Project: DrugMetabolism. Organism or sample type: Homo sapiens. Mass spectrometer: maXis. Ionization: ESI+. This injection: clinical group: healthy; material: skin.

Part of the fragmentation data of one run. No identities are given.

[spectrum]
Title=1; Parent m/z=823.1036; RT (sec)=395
# m/z  Abund
233.1748  1.00
175.1318  0.95
117.0883  0.58
262.1964  0.52
137.1043  0.44
204.1535  0.44
291.2177  0.43
115.0729  0.35
166.1269  0.32
108.0826  0.32
195.1485  0.29
101.0931  0.29
320.2386  0.23
157.1214  0.22
99.0772  0.22
349.2582  0.18
87.0400  0.16
425.3074  0.15
483.3529  0.13
159.1367  0.13
234.1780  0.13
367.2716  0.12

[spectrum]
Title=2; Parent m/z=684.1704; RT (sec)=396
# m/z  Abund
175.1328  1.00
117.0879  0.85
233.1778  0.77
108.0819  0.57
157.1212  0.39
366.1385  0.37
337.1054  0.36
365.1378  0.35
307.2654  0.28
99.0771  0.24
367.1476  0.24
195.1504  0.24
115.0720  0.23
291.2078  0.20
87.0375  0.16
166.1263  0.16
137.1028  0.15
262.1977  0.15
681.5522  0.14
338.1027  0.13
221.1428  0.13
601.4373  0.11

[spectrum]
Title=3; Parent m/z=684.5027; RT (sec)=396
# m/z  Abund
117.0876  1.00
175.1313  0.76
291.2161  0.66
233.1742  0.64
137.1056  0.56
166.1270  0.45
108.0837  0.40
157.1237  0.36
115.0719  0.32
337.1012  0.31
99.0754  0.30
87.0411  0.22
173.1178  0.22
681.5786  0.21
204.1554  0.20
253.1963  0.20
425.3189  0.20
483.3556  0.20
365.1305  0.18
657.4760  0.18
101.0886  0.17
195.1507  0.17

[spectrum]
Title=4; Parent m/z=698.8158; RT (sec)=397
# m/z  Abund
438.2882  1.00
247.8325  0.82
695.5370  0.70
305.8719  0.68
696.5464  0.53
584.4003  0.52
696.1313  0.51
302.2070  0.46
561.3656  0.44
273.1655  0.42
438.7831  0.42
473.3403  0.39
496.3326  0.39
695.5743  0.37
175.1333  0.34
554.3681  0.34
603.9203  0.34
115.0715  0.33
379.2509  0.33
690.4685  0.33
224.1616  0.33
273.2015  0.32

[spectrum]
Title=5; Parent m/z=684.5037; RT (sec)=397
# m/z  Abund
117.0879  1.00
175.1328  0.57
108.0835  0.36
233.1760  0.34
115.0708  0.21
166.1283  0.19
307.2631  0.17
137.1054  0.14
99.0782  0.14
262.1966  0.14
367.1450  0.13
204.1527  0.13
366.1410  0.13
87.0401  0.12
176.1352  0.12
175.1108  0.11
349.2632  0.11
195.1474  0.10
338.1059  0.10
157.1224  0.10
365.1434  0.09
308.2684  0.08

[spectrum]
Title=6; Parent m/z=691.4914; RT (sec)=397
# m/z  Abund
117.0874  1.00
108.0821  0.50
166.1288  0.47
233.1781  0.38
99.0776  0.37
389.2553  0.32
137.1039  0.32
175.1269  0.27
291.2166  0.23
115.0734  0.22
447.3161  0.22
177.1213  0.21
621.4179  0.20
157.1170  0.19
173.1110  0.16
253.8529  0.15
329.1947  0.15
204.1532  0.14
227.2004  0.14
679.4680  0.14
214.0779  0.14
688.4753  0.14

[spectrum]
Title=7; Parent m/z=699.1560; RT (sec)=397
# m/z  Abund
697.5662  1.00
438.2922  0.89
447.2923  0.89
467.3015  0.82
438.7870  0.74
99.0761  0.68
379.2384  0.68
186.1225  0.62
247.1541  0.60
583.9044  0.58
305.8701  0.56
697.5079  0.56
351.2255  0.55
272.1798  0.52
496.3396  0.52
87.0393  0.49
696.4711  0.49
217.1004  0.48
255.1566  0.47
175.1279  0.45
492.3151  0.45
267.1692  0.43

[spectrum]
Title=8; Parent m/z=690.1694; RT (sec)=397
# m/z  Abund
108.0821  1.00
175.1306  0.71
137.1046  0.63
117.0884  0.63
233.1771  0.55
166.1257  0.42
99.0763  0.36
505.3317  0.28
87.0396  0.24
157.1152  0.24
447.2903  0.24
687.7966  0.22
349.2550  0.22
215.1553  0.21
291.2251  0.21
244.1684  0.19
185.1187  0.19
687.1351  0.18
485.3345  0.18
186.1203  0.17
195.1531  0.17
648.2672  0.16

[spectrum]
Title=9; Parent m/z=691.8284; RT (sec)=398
# m/z  Abund
175.1347  1.00
108.0824  0.86
215.1471  0.73
233.1725  0.73
166.1261  0.73
117.0877  0.70
447.2901  0.57
115.0733  0.55
157.1214  0.50
505.3370  0.46
389.2458  0.43
137.1040  0.43
87.0412  0.40
291.2166  0.37
99.0787  0.35
195.1487  0.31
224.1735  0.29
621.4041  0.27
206.1343  0.26
176.7895  0.22
253.8470  0.22
563.3737  0.19

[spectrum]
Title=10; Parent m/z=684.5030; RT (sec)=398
# m/z  Abund
108.0818  1.00
233.1734  0.83
117.0878  0.83
175.1312  0.67
115.0733  0.50
137.1037  0.40
166.1287  0.39
204.1515  0.38
366.1404  0.34
307.2614  0.30
337.1006  0.29
173.1139  0.27
338.1061  0.27
87.0398  0.24
291.2188  0.23
292.2183  0.22
157.1196  0.22
349.2665  0.20
159.1398  0.20
367.2653  0.18
425.3145  0.18
682.4583  0.18

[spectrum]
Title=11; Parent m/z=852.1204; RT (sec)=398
# m/z  Abund
175.1328  1.00
117.0885  0.95
291.2177  0.77
233.1737  0.73
262.1960  0.69
115.0736  0.56
137.1048  0.53
99.0771  0.42
166.1282  0.41
349.2578  0.39
204.1547  0.36
101.0909  0.28
157.1215  0.28
407.2988  0.28
541.3998  0.23
108.0830  0.23
425.3041  0.22
849.1036  0.22
159.1397  0.20
224.1685  0.18
378.2774  0.18
599.4396  0.16

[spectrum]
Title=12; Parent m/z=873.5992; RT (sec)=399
# m/z  Abund
873.5977  1.00
871.6094  0.09
870.6232  0.07
115.0737  0.05
117.0898  0.04
872.0972  0.04
871.1302  0.04
869.6747  0.04
273.1861  0.03
737.5045  0.03
621.4193  0.03
564.3907  0.02
447.3019  0.02
871.2654  0.02
108.0822  0.02
99.0787  0.02
443.3046  0.02
853.5914  0.02
193.1068  0.02
387.2220  0.02
680.4910  0.02
870.1178  0.02

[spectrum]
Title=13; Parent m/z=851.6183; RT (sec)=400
# m/z  Abund
175.1326  1.00
233.1753  0.84
117.0884  0.60
291.2176  0.54
262.1961  0.39
137.1051  0.36
195.1478  0.33
108.0824  0.28
157.1231  0.27
166.1250  0.27
115.0737  0.19
367.2673  0.18
349.2591  0.18
425.3067  0.17
204.1539  0.16
159.1350  0.16
320.2435  0.15
99.0772  0.15
541.3975  0.15
291.7165  0.13
101.0899  0.12
599.4382  0.12

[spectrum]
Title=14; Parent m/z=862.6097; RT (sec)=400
# m/z  Abund
621.4169  1.00
302.2119  0.97
244.1638  0.80
859.5897  0.80
859.0766  0.79
447.2915  0.79
273.1867  0.74
99.0775  0.67
677.4437  0.65
858.5778  0.65
505.3274  0.64
272.1780  0.63
186.1208  0.61
117.0873  0.56
563.3765  0.54
795.5476  0.53
157.1017  0.50
215.1453  0.49
679.4557  0.49
175.1350  0.43
243.1561  0.42
853.5862  0.42

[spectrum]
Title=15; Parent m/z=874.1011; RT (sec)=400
# m/z  Abund
874.1036  1.00
872.5909  0.42
871.6248  0.15
872.1295  0.09
273.1856  0.06
871.1285  0.06
737.5003  0.05
185.1129  0.04
206.1406  0.04
389.2453  0.03
175.1300  0.03
563.3692  0.03
679.4568  0.03
795.5643  0.03
117.0891  0.03
233.1799  0.03
870.1086  0.03
506.3362  0.03
243.1574  0.03
738.5125  0.03
115.0725  0.02
261.1101  0.02

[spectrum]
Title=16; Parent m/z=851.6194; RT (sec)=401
# m/z  Abund
175.1320  1.00
233.1743  0.91
117.0881  0.56
291.2162  0.53
262.1966  0.40
115.0729  0.37
101.0923  0.34
157.1203  0.33
137.1045  0.33
166.1259  0.30
349.2618  0.26
204.1538  0.26
99.0781  0.25
195.1479  0.25
108.0832  0.21
159.1365  0.19
483.3554  0.18
215.1665  0.14
87.0396  0.13
320.2352  0.13
407.2986  0.12
657.4742  0.11

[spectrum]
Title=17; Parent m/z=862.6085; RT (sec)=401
# m/z  Abund
859.0787  1.00
273.1883  0.80
186.1244  0.78
175.1308  0.67
302.2093  0.66
858.5781  0.62
244.1646  0.56
117.0890  0.52
215.1447  0.52
563.3766  0.46
233.1736  0.44
679.4634  0.41
99.0754  0.41
331.2304  0.38
859.5844  0.38
115.0724  0.37
737.5023  0.34
447.2923  0.34
795.5401  0.34
389.2530  0.33
291.2194  0.32
853.5844  0.31

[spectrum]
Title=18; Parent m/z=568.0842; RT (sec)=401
# m/z  Abund
117.0883  1.00
108.0830  0.78
175.1298  0.56
137.1030  0.40
115.0716  0.36
233.1727  0.31
87.0399  0.23
99.0767  0.20
79.0592  0.17
234.1745  0.17
176.1290  0.16
177.1438  0.16
195.1490  0.16
566.4835  0.15
425.3207  0.14
291.2162  0.13
204.1552  0.12
282.2796  0.12
566.5689  0.12
486.3847  0.11
166.1264  0.10
138.1147  0.08

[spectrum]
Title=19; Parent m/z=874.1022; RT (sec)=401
# m/z  Abund
874.1027  1.00
872.5931  0.21
871.1216  0.12
871.6299  0.10
872.1180  0.06
186.1246  0.04
244.1691  0.02
447.2889  0.02
679.4465  0.02
273.1851  0.02
175.1294  0.02
737.5021  0.01
117.0846  0.01
622.4257  0.01
302.2096  0.01
505.3363  0.01
563.3862  0.01
870.1222  0.01
233.1736  0.01
331.7350  0.01
389.2572  0.01
302.7099  0.01

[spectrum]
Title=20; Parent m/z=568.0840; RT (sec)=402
# m/z  Abund
108.0824  1.00
175.1312  0.57
117.0877  0.47
115.0735  0.35
137.1046  0.34
233.1740  0.29
87.0423  0.26
99.0781  0.26
166.1268  0.22
565.5649  0.20
310.3086  0.17
195.1515  0.17
425.3101  0.15
367.2725  0.14
349.2543  0.13
541.4091  0.11
565.4913  0.10
483.3533  0.07
215.1545  0.07
327.3367  0.07
320.1009  0.07
485.3882  0.07

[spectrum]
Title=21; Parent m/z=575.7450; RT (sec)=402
# m/z  Abund
117.0873  1.00
175.1323  0.69
273.1865  0.48
108.0839  0.46
233.1784  0.41
137.1055  0.40
505.3260  0.39
195.1497  0.37
244.1682  0.37
563.3595  0.30
186.1232  0.28
337.0998  0.27
291.2179  0.26
196.1400  0.24
87.0425  0.23
215.1477  0.23
261.1065  0.23
81.0258  0.22
447.2887  0.21
389.2552  0.17
195.8018  0.17
561.3568  0.16

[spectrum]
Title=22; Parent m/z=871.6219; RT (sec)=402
# m/z  Abund
871.6233  1.00
679.4594  0.44
233.1782  0.38
447.2921  0.37
870.1125  0.34
505.3364  0.31
795.5408  0.28
175.1320  0.24
99.0759  0.23
621.4130  0.20
273.1846  0.20
117.0876  0.17
869.6469  0.17
680.4587  0.16
862.6270  0.16
157.1049  0.16
563.3803  0.15
215.1484  0.15
869.1388  0.14
302.2105  0.13
737.4984  0.13
81.0286  0.12

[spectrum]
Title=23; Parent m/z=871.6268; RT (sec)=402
# m/z  Abund
871.6306  1.00
621.4214  0.73
505.3380  0.54
360.7505  0.40
853.5818  0.39
737.4977  0.38
175.1315  0.36
870.1046  0.34
273.1855  0.32
679.4532  0.32
869.6442  0.31
215.1467  0.30
795.5364  0.30
389.2495  0.26
115.0789  0.26
563.3723  0.26
157.0997  0.24
868.6479  0.22
564.3759  0.22
186.1203  0.21
233.1729  0.21
331.2315  0.20

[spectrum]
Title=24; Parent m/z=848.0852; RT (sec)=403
# m/z  Abund
233.1741  1.00
175.1316  0.79
117.0878  0.52
291.2164  0.48
204.1539  0.45
166.1262  0.37
115.0723  0.37
262.1944  0.34
108.0822  0.31
137.1067  0.31
99.0763  0.26
845.6392  0.24
157.1189  0.21
101.0943  0.19
349.2590  0.17
159.1351  0.17
195.1456  0.16
844.5787  0.15
367.2738  0.14
425.3174  0.13
234.1770  0.12
87.0404  0.10

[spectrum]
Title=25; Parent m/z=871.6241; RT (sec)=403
# m/z  Abund
871.6252  1.00
447.2953  0.20
737.4964  0.19
117.0888  0.17
233.1743  0.17
679.4575  0.16
621.4140  0.16
563.3807  0.15
389.2587  0.13
853.5759  0.13
870.1099  0.12
331.2329  0.11
862.6226  0.11
369.2521  0.10
115.0753  0.09
868.6364  0.09
206.1382  0.09
505.3340  0.09
272.1720  0.09
273.1895  0.09
157.1145  0.08
175.1340  0.08

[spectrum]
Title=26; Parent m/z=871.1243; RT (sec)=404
# m/z  Abund
871.1242  1.00
563.3713  0.15
679.4652  0.15
117.0876  0.14
233.1728  0.13
853.6058  0.12
175.1294  0.12
447.3004  0.12
621.4276  0.11
862.6116  0.11
273.1861  0.11
737.5012  0.10
244.1718  0.09
863.1273  0.09
186.1214  0.09
360.2519  0.09
302.2084  0.09
738.4998  0.08
115.0746  0.07
360.7708  0.07
868.6345  0.07
561.3517  0.06

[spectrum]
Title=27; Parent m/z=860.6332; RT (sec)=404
# m/z  Abund
244.1645  1.00
186.1239  0.94
175.1315  0.89
505.3358  0.87
215.1441  0.86
273.1858  0.85
447.2926  0.82
302.2072  0.76
563.3737  0.74
621.4199  0.73
737.4987  0.73
679.4590  0.59
117.0880  0.58
858.5760  0.56
331.2240  0.54
233.1734  0.53
389.2566  0.50
795.5441  0.49
115.0724  0.42
157.1030  0.42
859.0809  0.42
159.1373  0.36

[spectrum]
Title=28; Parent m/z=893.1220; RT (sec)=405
# m/z  Abund
273.1863  1.00
302.2087  0.91
244.1666  0.85
331.2278  0.68
679.4672  0.51
737.4940  0.48
186.1209  0.47
157.1166  0.45
862.6118  0.43
360.7516  0.40
863.6158  0.38
233.1750  0.36
117.0884  0.34
159.1355  0.34
447.2959  0.33
889.6802  0.31
505.3335  0.30
621.4266  0.30
175.1297  0.27
796.5443  0.27
206.1420  0.26
418.2856  0.26

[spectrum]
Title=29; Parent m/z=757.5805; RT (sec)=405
# m/z  Abund
757.5839  1.00
175.1335  0.14
755.5927  0.09
496.3276  0.09
215.1521  0.09
679.4548  0.06
737.4942  0.06
525.3522  0.06
400.2646  0.05
438.7858  0.05
115.0733  0.05
380.2438  0.05
553.3474  0.05
429.7853  0.04
267.1819  0.04
133.0874  0.04
233.1734  0.04
755.2202  0.04
273.1884  0.04
755.4851  0.04
304.8847  0.04
529.2548  0.04

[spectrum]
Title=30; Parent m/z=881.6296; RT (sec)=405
# m/z  Abund
175.1327  1.00
233.1763  0.65
117.0883  0.48
291.2162  0.38
349.2585  0.32
879.5695  0.31
157.1197  0.30
262.1897  0.30
195.1437  0.25
137.1054  0.21
880.0851  0.19
166.1319  0.18
173.1168  0.16
365.1293  0.16
108.0850  0.16
217.1045  0.16
227.2025  0.16
523.3879  0.15
99.0782  0.15
290.1647  0.15
320.2336  0.14
387.7872  0.14

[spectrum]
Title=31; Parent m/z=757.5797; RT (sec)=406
# m/z  Abund
757.5767  1.00
175.1322  0.11
755.5842  0.11
753.6210  0.10
99.0736  0.10
115.0772  0.09
117.0863  0.09
227.1994  0.08
325.2213  0.07
438.7894  0.07
525.8543  0.07
505.3404  0.07
273.1878  0.06
322.2035  0.06
371.7460  0.06
467.8075  0.06
754.6357  0.06
447.2910  0.06
286.8541  0.06
409.2602  0.06
466.8118  0.06
497.3212  0.06

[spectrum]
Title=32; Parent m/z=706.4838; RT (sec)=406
# m/z  Abund
365.1351  1.00
706.4851  0.87
117.0877  0.36
366.1396  0.26
175.1310  0.22
166.1239  0.16
283.2615  0.16
291.2175  0.16
137.1054  0.14
195.1479  0.14
233.1777  0.12
159.1273  0.09
505.3323  0.09
115.0721  0.08
100.0799  0.07
621.4156  0.07
357.2045  0.07
358.1999  0.07
108.0822  0.07
241.1129  0.06
206.1386  0.06
252.1908  0.06

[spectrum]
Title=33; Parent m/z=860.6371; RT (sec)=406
# m/z  Abund
273.1872  1.00
215.1431  0.93
244.1674  0.88
447.2933  0.77
186.1234  0.76
505.3360  0.75
679.4619  0.62
175.1325  0.60
117.0887  0.59
563.3793  0.57
621.4153  0.56
99.0764  0.53
737.5012  0.53
302.2112  0.50
858.5803  0.47
795.5455  0.47
331.2243  0.45
157.1020  0.45
389.2552  0.44
233.1744  0.38
853.5775  0.34
738.5053  0.34

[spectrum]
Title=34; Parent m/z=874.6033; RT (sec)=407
# m/z  Abund
874.6052  1.00
871.1212  0.12
871.6318  0.09
872.5984  0.09
872.1248  0.07
81.0274  0.03
563.3817  0.03
737.5049  0.03
680.4572  0.03
505.3361  0.03
215.1501  0.03
679.4653  0.03
273.1875  0.03
302.2142  0.03
117.0875  0.02
853.5814  0.02
186.1257  0.02
795.5397  0.02
389.2617  0.02
157.1195  0.02
447.2886  0.02
233.1764  0.02

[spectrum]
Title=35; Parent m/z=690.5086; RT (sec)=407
# m/z  Abund
175.1327  1.00
117.0894  0.86
108.0829  0.82
137.1036  0.63
166.1280  0.47
195.1451  0.43
227.2004  0.41
215.1586  0.38
186.1230  0.30
87.0417  0.29
206.1418  0.29
447.2874  0.28
563.3821  0.28
157.1188  0.27
224.1716  0.22
99.0787  0.20
349.2597  0.19
279.2009  0.17
214.1371  0.17
398.7699  0.17
115.0718  0.16
621.4196  0.16

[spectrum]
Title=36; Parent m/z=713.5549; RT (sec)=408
# m/z  Abund
713.5531  1.00
117.0873  0.13
711.5753  0.12
108.0816  0.11
273.1889  0.07
711.4628  0.07
186.1272  0.07
711.1390  0.06
215.1479  0.06
233.1748  0.05
87.0397  0.05
711.7997  0.05
224.1663  0.05
244.1618  0.04
679.4589  0.04
710.4786  0.04
409.2721  0.03
710.5365  0.03
711.5176  0.03
137.1052  0.03
615.4474  0.03
157.0968  0.03

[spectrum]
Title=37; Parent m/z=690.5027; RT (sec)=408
# m/z  Abund
137.1038  1.00
233.1755  0.90
175.1314  0.89
108.0830  0.81
117.0876  0.73
166.1250  0.66
195.1494  0.65
227.2001  0.63
505.3368  0.52
389.2529  0.38
679.4600  0.33
157.1196  0.32
99.0758  0.31
87.0399  0.30
186.1211  0.30
302.2089  0.29
244.1649  0.26
206.1417  0.24
279.1999  0.24
81.0269  0.24
224.1726  0.24
447.2922  0.23

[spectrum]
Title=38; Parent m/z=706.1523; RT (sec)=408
# m/z  Abund
365.1367  1.00
706.1496  0.59
366.1348  0.26
175.1322  0.24
117.0896  0.21
227.1974  0.18
108.0835  0.18
137.1042  0.13
283.2628  0.12
704.4848  0.11
233.1738  0.11
155.0784  0.09
691.3460  0.09
87.0392  0.08
115.0741  0.08
262.1393  0.08
99.0767  0.08
118.0908  0.07
101.0944  0.07
386.2150  0.06
396.2351  0.06
175.0715  0.06

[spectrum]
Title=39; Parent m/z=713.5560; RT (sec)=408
# m/z  Abund
713.5546  1.00
710.8016  0.11
117.0882  0.09
710.1335  0.09
711.5793  0.07
710.4725  0.07
175.1341  0.06
711.5367  0.06
204.1503  0.06
99.0759  0.06
711.6144  0.06
711.1292  0.06
186.1243  0.05
680.4687  0.04
313.1819  0.04
710.6042  0.03
711.4771  0.03
252.1556  0.03
631.7374  0.03
215.1515  0.03
159.1365  0.03
235.1628  0.03

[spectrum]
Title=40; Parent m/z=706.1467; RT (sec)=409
# m/z  Abund
365.1373  1.00
706.1462  0.95
175.1300  0.41
366.1424  0.27
108.0827  0.24
117.0881  0.22
233.1730  0.18
115.0740  0.15
283.2603  0.15
166.1237  0.12
99.0747  0.12
284.2678  0.11
227.1975  0.11
251.8134  0.10
195.1479  0.10
703.5093  0.09
467.3017  0.08
679.4633  0.07
290.1539  0.06
232.1041  0.06
291.2198  0.06
215.1434  0.05

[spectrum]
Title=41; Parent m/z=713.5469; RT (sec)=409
# m/z  Abund
713.5527  1.00
117.0870  0.12
233.1762  0.12
711.4699  0.09
711.5741  0.09
710.8064  0.07
101.0913  0.07
709.5902  0.06
175.1326  0.05
215.1427  0.05
186.1246  0.05
505.3302  0.05
137.1052  0.04
563.3679  0.04
710.4748  0.04
710.1303  0.03
679.4529  0.03
291.2253  0.03
710.6085  0.03
706.2776  0.03
115.0701  0.03
680.4585  0.03

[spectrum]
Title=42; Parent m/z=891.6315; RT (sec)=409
# m/z  Abund
355.0702  1.00
371.1040  0.46
273.1886  0.39
356.0703  0.39
299.0584  0.35
429.0953  0.35
621.4247  0.32
157.1209  0.32
888.0997  0.32
117.0883  0.29
505.3334  0.27
503.1055  0.27
447.3127  0.25
387.2284  0.25
887.5978  0.24
372.0960  0.23
445.1213  0.23
679.4606  0.23
359.0381  0.21
737.4975  0.21
233.1701  0.21
239.0958  0.16

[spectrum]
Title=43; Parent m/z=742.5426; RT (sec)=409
# m/z  Abund
175.1317  1.00
117.0877  0.86
233.1737  0.67
108.0833  0.44
87.0409  0.34
115.0715  0.27
101.0937  0.26
739.6019  0.26
166.1277  0.22
173.1156  0.22
291.2198  0.19
99.0763  0.18
159.1346  0.18
740.6131  0.16
137.1032  0.15
204.1550  0.14
570.8267  0.12
367.2702  0.11
523.3796  0.10
157.1202  0.10
349.2626  0.09
195.1491  0.09

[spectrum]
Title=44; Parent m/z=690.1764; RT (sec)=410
# m/z  Abund
117.0873  1.00
166.1255  0.83
108.0832  0.63
175.1326  0.63
233.1737  0.59
137.1041  0.54
101.0929  0.40
253.8497  0.38
447.2814  0.37
227.1998  0.35
81.0263  0.34
563.3795  0.34
87.0390  0.32
186.1238  0.32
273.1896  0.32
99.0758  0.30
679.4561  0.29
157.1054  0.26
215.1481  0.26
115.0735  0.26
505.3355  0.26
195.1471  0.25

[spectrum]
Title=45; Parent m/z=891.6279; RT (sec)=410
# m/z  Abund
355.0676  1.00
888.1009  0.95
117.0877  0.88
371.1036  0.73
887.6052  0.60
888.6018  0.58
215.1440  0.53
175.1305  0.51
563.3751  0.51
186.1239  0.49
273.1889  0.49
244.1627  0.46
157.1076  0.46
233.1718  0.44
185.1162  0.44
505.3257  0.40
795.5397  0.40
889.0953  0.39
99.0768  0.38
356.0723  0.37
561.3624  0.36
737.5052  0.36

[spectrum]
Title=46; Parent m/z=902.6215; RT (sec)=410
# m/z  Abund
902.6208  1.00
900.6426  0.13
900.1409  0.07
901.1210  0.07
899.6434  0.07
175.1309  0.06
233.1749  0.05
215.1473  0.05
244.1746  0.04
157.0974  0.04
117.0873  0.04
561.3615  0.04
899.1073  0.04
899.7332  0.04
737.5012  0.04
900.4860  0.03
418.2864  0.03
894.2653  0.03
900.5263  0.03
435.2870  0.03
900.0977  0.03
331.2093  0.03

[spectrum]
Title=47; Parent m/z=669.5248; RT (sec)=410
# m/z  Abund
669.5281  1.00
365.1415  0.08
175.1321  0.04
301.1997  0.04
667.5670  0.04
99.0705  0.04
176.1323  0.04
195.8023  0.03
667.4488  0.03
144.0727  0.03
309.2895  0.03
385.2386  0.03
393.3253  0.03
522.5088  0.03
666.5430  0.03
195.1460  0.03
338.1234  0.03
233.1291  0.03
645.5721  0.03
142.9935  0.03
191.1139  0.03
204.1546  0.03

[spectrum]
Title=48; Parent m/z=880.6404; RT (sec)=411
# m/z  Abund
117.0883  1.00
175.1326  1.00
233.1730  0.92
108.0824  0.70
291.2179  0.68
262.1949  0.63
157.1220  0.48
349.2564  0.43
115.0724  0.40
166.1270  0.40
320.2375  0.37
101.0928  0.36
204.1524  0.35
367.2701  0.31
99.0757  0.25
425.3071  0.22
137.1034  0.21
224.1700  0.21
217.1075  0.21
195.1489  0.21
407.3005  0.20
483.3480  0.19

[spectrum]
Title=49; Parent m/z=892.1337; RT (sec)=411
# m/z  Abund
888.6064  1.00
273.1874  0.82
888.0965  0.63
331.2286  0.61
505.3332  0.56
244.1679  0.55
157.1208  0.51
563.3845  0.48
387.2331  0.47
99.0773  0.47
186.1218  0.46
355.0710  0.45
447.3072  0.44
445.2783  0.42
243.1562  0.42
621.4208  0.40
233.1748  0.39
115.0738  0.38
175.1321  0.38
735.4766  0.38
679.4552  0.36
389.2547  0.35

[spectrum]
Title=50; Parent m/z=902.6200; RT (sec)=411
# m/z  Abund
902.6204  1.00
900.6507  0.08
900.1467  0.07
899.6403  0.06
117.0887  0.05
244.1647  0.04
563.3722  0.04
186.1211  0.04
899.1276  0.03
233.1821  0.03
101.0922  0.03
215.1460  0.03
737.5052  0.03
797.5431  0.02
899.7121  0.02
620.3986  0.02
679.4604  0.02
448.2991  0.02
301.1943  0.02
445.2743  0.02
177.1519  0.02
561.3693  0.02

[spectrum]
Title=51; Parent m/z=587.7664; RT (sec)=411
# m/z  Abund
117.0874  1.00
175.1333  0.71
108.0827  0.64
586.0494  0.49
166.1251  0.48
233.1724  0.43
558.0152  0.31
99.0766  0.29
115.0724  0.25
176.1359  0.23
133.0833  0.22
291.2148  0.18
234.1785  0.18
293.2238  0.13
407.2966  0.13
101.0924  0.12
231.1643  0.12
204.1500  0.12
117.0504  0.11
157.1211  0.11
509.4317  0.11
135.1126  0.10

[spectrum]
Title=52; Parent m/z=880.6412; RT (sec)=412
# m/z  Abund
233.1745  1.00
175.1320  0.79
117.0881  0.74
291.2190  0.58
262.1945  0.51
137.1048  0.40
108.0833  0.38
349.2569  0.33
204.1522  0.33
166.1271  0.32
99.0771  0.31
101.0930  0.29
157.1193  0.26
195.1474  0.26
115.0724  0.23
224.1712  0.18
87.0412  0.18
407.2950  0.16
309.2262  0.15
291.7191  0.15
173.1150  0.13
465.3385  0.11

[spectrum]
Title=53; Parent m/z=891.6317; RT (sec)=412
# m/z  Abund
215.1463  1.00
888.0933  0.83
302.2067  0.73
887.5916  0.69
117.0889  0.66
99.0769  0.64
888.5956  0.58
273.1865  0.56
244.1635  0.53
679.4590  0.53
115.0731  0.49
157.1201  0.45
233.1717  0.45
175.1340  0.38
621.4238  0.37
505.3369  0.36
331.2298  0.34
563.3802  0.34
447.2946  0.33
186.1241  0.33
737.5013  0.31
793.5252  0.31

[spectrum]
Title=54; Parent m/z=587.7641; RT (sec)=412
# m/z  Abund
117.0882  1.00
108.0828  0.77
233.1754  0.57
175.1309  0.54
115.0732  0.29
586.0546  0.28
166.1274  0.24
558.0128  0.23
137.1040  0.21
99.0797  0.19
291.2141  0.16
173.1154  0.13
87.0397  0.11
101.0919  0.09
157.1177  0.08
204.1547  0.08
102.0955  0.08
300.9884  0.08
425.3056  0.07
309.2335  0.07
292.2270  0.07
523.9943  0.07

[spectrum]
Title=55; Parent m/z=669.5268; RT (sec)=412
# m/z  Abund
669.5304  1.00
325.1959  0.07
233.1585  0.06
652.6296  0.05
667.4991  0.05
666.6024  0.04
405.0607  0.04
365.1324  0.04
440.3714  0.03
667.5551  0.03
243.0850  0.03
390.2592  0.03
312.3101  0.03
611.3793  0.03
108.0810  0.03
395.3557  0.03
137.0043  0.03
228.1878  0.03
189.1603  0.03
278.2119  0.02
300.1109  0.02
667.4341  0.02

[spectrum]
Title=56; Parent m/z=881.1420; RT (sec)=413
# m/z  Abund
175.1318  1.00
233.1745  0.98
117.0882  0.81
291.2193  0.60
108.0826  0.48
204.1534  0.47
137.1035  0.39
262.1977  0.38
115.0716  0.32
166.1268  0.29
349.2592  0.27
157.1198  0.25
425.3104  0.24
99.0770  0.24
320.2372  0.20
195.1478  0.18
101.0933  0.17
159.1357  0.15
291.7195  0.14
407.3049  0.13
87.0394  0.13
523.3835  0.13

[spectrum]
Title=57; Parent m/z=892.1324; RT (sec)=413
# m/z  Abund
244.1665  1.00
888.1032  0.73
233.1717  0.72
175.1330  0.71
273.1880  0.68
186.1224  0.60
563.3750  0.55
117.0870  0.53
621.4191  0.51
888.6024  0.45
447.2944  0.44
302.2061  0.43
853.5873  0.42
215.1450  0.39
157.1198  0.39
737.4994  0.39
389.2645  0.38
331.2281  0.38
99.0762  0.35
214.1364  0.32
505.3397  0.31
157.1022  0.28

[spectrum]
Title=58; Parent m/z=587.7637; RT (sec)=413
# m/z  Abund
117.0886  1.00
175.1307  0.82
115.0719  0.80
108.0830  0.67
233.1758  0.53
166.1253  0.47
99.0765  0.44
137.1047  0.40
87.0407  0.39
157.1199  0.22
586.0438  0.20
558.0226  0.19
101.0940  0.18
367.2752  0.14
195.1479  0.14
234.1773  0.14
118.0977  0.14
541.3819  0.11
173.1161  0.10
204.1535  0.10
215.1616  0.09
291.2154  0.09

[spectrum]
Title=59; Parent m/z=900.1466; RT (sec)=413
# m/z  Abund
900.1464  1.00
679.4597  0.59
563.3791  0.40
291.2144  0.37
331.2257  0.34
389.2427  0.30
99.0778  0.28
795.5368  0.28
117.0884  0.26
175.1333  0.26
621.4199  0.26
185.1159  0.26
897.6682  0.25
793.5217  0.23
898.1385  0.22
186.1203  0.21
157.0999  0.21
447.2906  0.21
505.3278  0.19
564.3960  0.19
853.5980  0.19
897.8220  0.18

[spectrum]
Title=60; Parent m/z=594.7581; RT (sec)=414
# m/z  Abund
137.1048  1.00
108.0828  0.95
117.0885  0.76
175.1316  0.68
215.1472  0.52
195.1507  0.51
233.1728  0.48
115.0747  0.45
166.1257  0.44
447.2946  0.42
195.8024  0.39
186.1245  0.30
87.0398  0.29
157.1214  0.25
176.7921  0.24
101.0933  0.23
264.1791  0.23
99.0786  0.23
591.4858  0.23
196.1332  0.22
262.1963  0.20
224.1667  0.19

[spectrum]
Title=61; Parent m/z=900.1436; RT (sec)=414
# m/z  Abund
900.1453  1.00
679.4578  0.33
737.4922  0.30
621.4035  0.30
157.1058  0.29
505.3313  0.25
447.2842  0.24
853.5829  0.22
233.1788  0.22
360.2476  0.21
215.1435  0.20
897.6767  0.20
195.1510  0.19
331.1960  0.19
175.1347  0.19
186.1275  0.19
235.1584  0.19
429.2817  0.19
738.5107  0.19
177.1163  0.18
185.1164  0.18
795.5467  0.17

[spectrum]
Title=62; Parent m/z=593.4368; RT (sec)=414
# m/z  Abund
108.0841  1.00
175.1320  0.78
117.0886  0.63
157.1180  0.58
389.2551  0.46
137.1031  0.33
195.8020  0.33
505.3355  0.32
186.1208  0.32
115.0719  0.29
166.1257  0.29
195.1485  0.29
224.1674  0.25
447.2904  0.23
233.1702  0.22
506.3543  0.20
331.2195  0.19
591.3982  0.19
204.1562  0.19
309.2342  0.17
215.1560  0.16
206.1413  0.14

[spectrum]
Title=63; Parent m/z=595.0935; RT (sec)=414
# m/z  Abund
117.0883  1.00
108.0830  0.73
166.1274  0.46
215.1484  0.41
175.1305  0.38
99.0771  0.32
137.1031  0.31
81.0280  0.31
244.1680  0.27
233.1711  0.27
186.1228  0.27
195.8069  0.24
87.0389  0.22
505.3307  0.22
196.1397  0.20
224.1673  0.20
389.2527  0.20
115.0745  0.18
302.2111  0.17
447.2914  0.17
367.2666  0.16
185.1137  0.16
